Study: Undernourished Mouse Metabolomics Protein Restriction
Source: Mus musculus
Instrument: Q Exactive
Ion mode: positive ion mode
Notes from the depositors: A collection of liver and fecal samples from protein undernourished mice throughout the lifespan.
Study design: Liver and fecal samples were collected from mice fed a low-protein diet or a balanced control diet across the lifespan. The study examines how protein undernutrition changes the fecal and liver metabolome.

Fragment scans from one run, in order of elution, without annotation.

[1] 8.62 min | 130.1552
|M/Z|I(rel)|
|---:|---:|
|57.068|11|
|72.079|2|
|74.094|11|
|77.996|3|
|87.001|21|
|88.109|38|
|113.960|4|
|130.155|100|

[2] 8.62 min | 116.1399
|M/Z|I(rel)|
|---:|---:|
|57.068|2|
|60.043|2|
|70.063|5|
|71.083|3|
|72.079|4|
|74.094|45|
|81.067|3|
|98.093|30|
|116.140|100|

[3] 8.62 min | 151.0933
|M/Z|I(rel)|
|---:|---:|
|55.075|4|
|67.027|5|
|69.043|12|
|83.058|8|
|88.002|8|
|93.042|11|
|109.073|10|
|110.068|42|
|111.076|100|
|124.083|13|
|134.067|9|
|145.998|5|
|151.093|52|

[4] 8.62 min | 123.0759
|M/Z|I(rel)|
|---:|---:|
|54.032|4|
|69.068|2|
|78.009|2|
|78.893|2|
|81.042|5|
|82.050|36|
|83.058|7|
|95.057|3|
|96.065|4|
|123.077|100|

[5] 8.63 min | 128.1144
|M/Z|I(rel)|
|---:|---:|
|59.059|8|
|70.063|60|
|85.073|30|
|111.088|100|
|128.114|14|

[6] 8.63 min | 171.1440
|M/Z|I(rel)|
|---:|---:|
|55.053|26|
|59.059|4|
|72.042|100|
|83.083|26|
|89.068|87|
|100.109|11|
|111.088|4|
|113.103|9|
|171.144|84|

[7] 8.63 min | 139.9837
|M/Z|I(rel)|
|---:|---:|
|56.048|4|
|57.043|7|
|58.027|22|
|58.064|46|
|69.068|4|
|70.063|10|
|71.058|7|
|81.042|6|
|83.058|14|
|95.057|4|
|97.073|7|
|98.068|100|
|98.093|5|
|99.052|18|
|116.968|12|
|122.067|40|
|123.088|7|

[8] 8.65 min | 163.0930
|M/Z|I(rel)|
|---:|---:|
|54.032|70|
|59.971|4|
|81.042|68|
|82.050|62|
|122.067|100|
|123.075|40|
|136.082|12|
|140.078|11|
|163.093|65|

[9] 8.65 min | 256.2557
|M/Z|I(rel)|
|---:|---:|
|57.068|17|
|60.079|8|
|74.058|7|
|88.073|16|
|102.088|8|
|132.076|5|
|256.255|100|

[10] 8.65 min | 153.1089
|M/Z|I(rel)|
|---:|---:|
|68.047|7|
|69.043|6|
|70.063|24|
|71.058|7|
|72.079|6|
|84.078|5|
|85.073|10|
|88.999|10|
|95.057|18|
|109.072|8|
|110.068|22|
|111.076|19|
|111.088|29|
|112.047|5|
|112.083|100|
|126.099|7|
|136.082|25|
|153.109|87|

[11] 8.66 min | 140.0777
|M/Z|I(rel)|
|---:|---:|
|55.028|6|
|58.027|25|
|58.064|47|
|69.068|7|
|70.063|8|
|71.058|7|
|72.078|6|
|81.042|5|
|82.063|5|
|83.058|18|
|97.073|8|
|98.068|100|
|99.052|23|
|99.089|5|
|116.968|10|
|122.068|41|
|123.088|9|
|140.077|49|

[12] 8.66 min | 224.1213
|M/Z|I(rel)|
|---:|---:|
|56.941|19|
|58.064|9|
|72.935|24|
|73.063|7|
|79.052|12|
|91.051|10|
|93.067|38|
|97.966|24|
|113.960|100|
|121.061|16|
|131.970|22|
|141.954|63|
|155.970|21|
|159.964|60|
|165.050|25|
|177.951|9|
|200.965|19|
|224.121|57|
